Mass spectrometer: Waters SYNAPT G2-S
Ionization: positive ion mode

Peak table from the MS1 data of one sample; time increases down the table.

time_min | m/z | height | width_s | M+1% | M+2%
13.26 | 495.399 | 3.3e2 | 4 | - | -
13.26 | 732.543 | 2.9e2 | 4 | - | -
13.26 | 726.515 | 2.6e2 | 7 | - | -
13.27 | 435.369 | 3.4e2 | 3 | - | -
13.27 | 604.324 | 3.0e2 | 5 | - | -
13.27 | 600.477 | 2.9e2 | 3 | - | -
13.27 | 913.739 | 2.8e2 | 9 | - | -
13.28 | 411.308 | 3.8e2 | 10 | - | -
13.28 | 934.537 | 3.8e2 | 5 | - | -
13.28 | 629.509 | 3.7e2 | 5 | - | -
13.28 | 837.662 | 2.8e2 | 8 | - | -
13.29 | 124.087 | 4.3e2 | 12 | - | -
13.29 | 613.483 | 3.1e2 | 10 | - | -
13.29 | 628.606 | 2.8e2 | 10 | - | -
13.29 | 425.325 | 2.1e2 | 4 | - | -
13.29 | 929.723 | 6.0e2 | 5 | - | -
13.29 | 187.144 | 5.9e2 | 6 | - | -
13.29 | 928.715 | 4.5e2 | 3 | - | -
13.29 | 943.700 | 4.1e2 | 8 | - | -
13.29 | 850.493 | 4.0e2 | 2 | - | -
13.29 | 170.129 | 3.8e2 | 13 | - | -
13.29 | 531.406 | 3.6e2 | 24 | - | -
13.29 | 297.241 | 3.5e2 | 15 | - | -
13.29 | 546.408 | 3.5e2 | 4 | - | -
13.29 | 887.722 | 3.2e2 | 3 | - | -
13.29 | 964.803 | 3.0e2 | 5 | - | -
13.29 | 494.393 | 5.9e2 | 5 | - | -
13.29 | 787.493 | 4.5e2 | 6 | - | -
13.29 | 281.248 | 3.5e2 | 6 | - | -
13.29 | 280.263 | 3.2e2 | 6 | - | -
13.29 | 820.597 | 3.0e2 | 3 | - | -
13.29 | 969.726 | 2.7e2 | 8 | - | -
13.29 | 731.512 | 2.5e2 | 3 | - | -
13.29 | 899.687 | 2.4e2 | 2 | - | -
13.29 | 1034.379 | 1.9e2 | 3 | - | -
13.29 | 747.562 | 1.7e2 | 2 | - | -
13.30 | 663.452 | 5.5e2 | 14 | - | -
13.30 | 405.356 | 5.2e2 | 7 | - | -
13.30 | 468.376 | 4.5e2 | 8 | - | -
13.30 | 133.086 | 3.1e2 | 11 | - | -
13.30 | 357.241 | 2.9e2 | 4 | - | -
13.30 | 945.715 | 2.8e2 | 5 | - | -
13.30 | 642.519 | 2.4e2 | 6 | - | -
13.31 | 427.390 | 6.2e2 | 6 | - | -
13.31 | 933.548 | 5.4e2 | 3 | - | -
13.31 | 519.403 | 4.2e2 | 14 | - | -
13.31 | 883.708 | 3.7e2 | 2 | - | -
13.31 | 659.506 | 3.2e2 | 11 | - | -
13.31 | 617.508 | 3.1e2 | 5 | - | -
13.31 | 903.523 | 2.8e2 | 6 | - | -
13.31 | 590.485 | 2.1e2 | 4 | - | -
13.32 | 801.585 | 3.9e2 | 4 | - | -
13.32 | 526.432 | 3.7e2 | 5 | - | -
13.32 | 869.717 | 3.6e2 | 2 | - | -
13.32 | 399.324 | 3.0e2 | 6 | - | -
13.32 | 383.312 | 2.8e2 | 3 | - | -
13.32 | 773.588 | 2.3e2 | 3 | - | -
13.33 | 722.592 | 4.2e2 | 5 | - | -
13.33 | 814.572 | 4.1e2 | 3 | - | -
13.33 | 812.615 | 3.7e2 | 4 | - | -
13.33 | 703.506 | 2.5e2 | 3 | - | -
13.33 | 507.405 | 2.3e2 | 3 | - | -
13.33 | 269.227 | 6.2e2 | 4 | - | -
13.33 | 627.498 | 4.7e2 | 4 | - | -
13.33 | 946.778 | 4.0e2 | 5 | - | -
13.33 | 964.789 | 3.3e2 | 4 | - | -
13.33 | 899.673 | 2.4e2 | 3 | - | -
13.33 | 631.292 | 2.3e2 | 3 | - | -
13.34 | 645.546 | 5.1e2 | 17 | - | -
13.34 | 947.503 | 4.6e2 | 25 | - | -
13.34 | 616.323 | 4.2e2 | 7 | - | -
13.34 | 813.511 | 3.9e2 | 4 | - | -
13.34 | 595.345 | 3.2e2 | 6 | - | -
13.36 | 772.619 | 4.1e2 | 7 | - | -
13.36 | 907.700 | 1.8e2 | 4 | - | -
13.36 | 505.389 | 5.3e2 | 7 | - | -
13.36 | 427.339 | 4.8e2 | 12 | - | -
13.36 | 337.274 | 4.6e2 | 5 | - | -
13.36 | 860.537 | 4.6e2 | 8 | - | -
13.36 | 599.505 | 4.5e2 | 13 | - | -
13.36 | 441.318 | 4.0e2 | 6 | - | -
13.36 | 929.756 | 3.0e2 | 4 | - | -
13.36 | 647.560 | 2.9e2 | 3 | - | -
13.36 | 961.764 | 2.7e2 | 3 | - | -
13.36 | 698.592 | 2.2e2 | 5 | - | -
13.37 | 616.504 | 3.9e2 | 6 | - | -
13.37 | 284.295 | 3.8e2 | 16 | - | -
13.37 | 89.060 | 2.9e2 | 3 | - | -
13.37 | 341.093 | 6.2e2 | 23 | - | -
13.37 | 603.323 | 5.9e2 | 4 | - | -
13.37 | 932.529 | 5.7e2 | 3 | - | -
13.37 | 341.266 | 4.4e2 | 4 | - | -
13.37 | 887.733 | 4.2e2 | 8 | - | -
13.37 | 591.537 | 3.4e2 | 3 | - | -
13.37 | 783.612 | 3.3e2 | 6 | - | -
13.37 | 791.596 | 3.0e2 | 7 | - | -
13.37 | 399.248 | 3.0e2 | 8 | - | -
13.37 | 633.504 | 2.8e2 | 2 | - | -
13.37 | 573.490 | 2.5e2 | 2 | - | -
13.37 | 606.477 | 2.4e2 | 4 | - | -
